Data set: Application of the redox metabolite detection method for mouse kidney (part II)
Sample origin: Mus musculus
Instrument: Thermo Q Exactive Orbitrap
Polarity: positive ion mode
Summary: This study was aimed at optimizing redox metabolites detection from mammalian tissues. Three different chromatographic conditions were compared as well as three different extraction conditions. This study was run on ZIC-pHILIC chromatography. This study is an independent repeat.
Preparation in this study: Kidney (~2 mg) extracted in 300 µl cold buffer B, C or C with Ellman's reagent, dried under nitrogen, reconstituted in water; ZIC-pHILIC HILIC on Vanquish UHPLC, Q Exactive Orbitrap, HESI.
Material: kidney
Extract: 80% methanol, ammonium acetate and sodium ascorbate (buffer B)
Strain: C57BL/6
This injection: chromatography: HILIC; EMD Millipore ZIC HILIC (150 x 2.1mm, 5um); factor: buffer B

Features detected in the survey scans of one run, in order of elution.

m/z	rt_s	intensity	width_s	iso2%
234.077	683	3.3e5	43	-
315.059	683	1.2e5	11	-
320.109	683	1.2e5	15	-
321.067	683	1.0e5	13	-
385.208	683	9.4e4	13	-
325.160	683	5.4e4	17	-
154.086	683	5.3e4	20	-
163.112	683	5.2e4	28	-
238.180	683	4.6e4	72	-
476.199	683	4.5e4	135	-
229.235	683	4.3e4	33	-
141.139	683	3.8e4	46	-
206.158	683	3.7e4	11	-
233.124	685	2.2e5	15	-
145.097	685	1.6e5	24	-
250.051	685	1.5e5	22	-
220.925	685	1.2e5	59	-
370.074	685	8.7e4	15	-
177.958	685	8.0e4	44	-
124.059	685	7.6e4	28	-
353.121	685	6.5e4	113	-
179.991	685	6.1e4	46	-
281.030	685	6.0e4	22	-
332.005	685	5.0e4	68	-
206.067	685	4.8e4	33	-
249.144	685	4.5e4	15	-
106.086	685	4.2e4	52	-
195.138	685	3.7e4	15	-
287.038	687	3.1e5	20	-
128.071	687	1.2e5	26	-
385.015	687	1.1e5	22	-
485.141	687	9.9e4	13	-
306.070	687	9.4e4	15	-
343.033	687	8.4e4	20	-
263.087	687	7.8e4	11	-
321.051	687	7.0e4	20	-
278.269	687	5.4e4	44	-
182.190	687	5.4e4	63	-
148.114	687	5.2e4	22	-
306.093	687	5.0e4	11	-
215.164	687	4.9e4	28	-
218.984	687	4.8e4	39	-
244.191	687	4.6e4	277	-
186.185	687	4.0e4	22	-
328.052	687	4.0e4	13	-
277.180	687	3.9e4	20	-
166.098	687	3.9e4	9	-
183.102	687	3.9e4	31	-
612.182	687	3.7e4	22	-
115.112	687	3.7e4	11	-
378.998	687	3.5e4	11	-
164.930	689	2.3e5	54	-
309.020	689	8.6e4	20	-
176.924	689	7.7e4	46	-
322.047	689	7.6e4	17	-
104.112	689	7.1e4	28	-
303.003	689	5.5e4	11	-
280.162	689	5.1e4	24	-
234.918	689	4.4e4	26	-
300.892	689	4.3e4	17	-
238.898	689	4.3e4	9	-
170.093	689	4.2e4	50	-
225.196	689	4.0e4	48	-
223.096	689	3.8e4	17	-
297.122	689	3.7e4	11	-
333.084	691	2.8e5	13	-
192.050	691	1.7e5	15	-
292.114	691	1.6e5	13	-
200.165	691	1.3e5	485	-
355.066	691	9.8e4	13	-
182.084	691	6.4e4	35	-
332.109	691	5.3e4	13	-
314.095	691	4.9e4	11	-
351.067	691	4.6e4	9	-
242.907	691	4.5e4	17	-
333.334	691	4.1e4	17	-
180.102	691	3.7e4	17	-
183.149	691	3.5e4	15	-
104.111	694	1.9e5	31	-
191.103	694	1.5e5	15	-
201.973	694	6.6e4	44	-
405.127	694	6.5e4	17	-
177.055	694	4.9e4	187	-
188.129	694	4.8e4	11	-
159.149	694	4.5e4	83	-
372.066	694	4.3e4	15	-
181.122	694	3.7e4	74	-
324.899	694	3.5e4	9	-
132.077	696	3.1e5	9	-
261.037	696	1.9e5	33	-
355.019	696	1.2e5	13	-
290.146	696	1.0e5	20	-
287.135	696	9.0e4	15	-
213.084	696	6.2e4	13	-
89.107	696	5.7e4	44	-
226.159	696	5.2e4	70	-
170.118	696	4.6e4	15	-
102.091	696	4.6e4	116	-
168.123	696	4.4e4	17	-
265.180	696	4.2e4	39	-
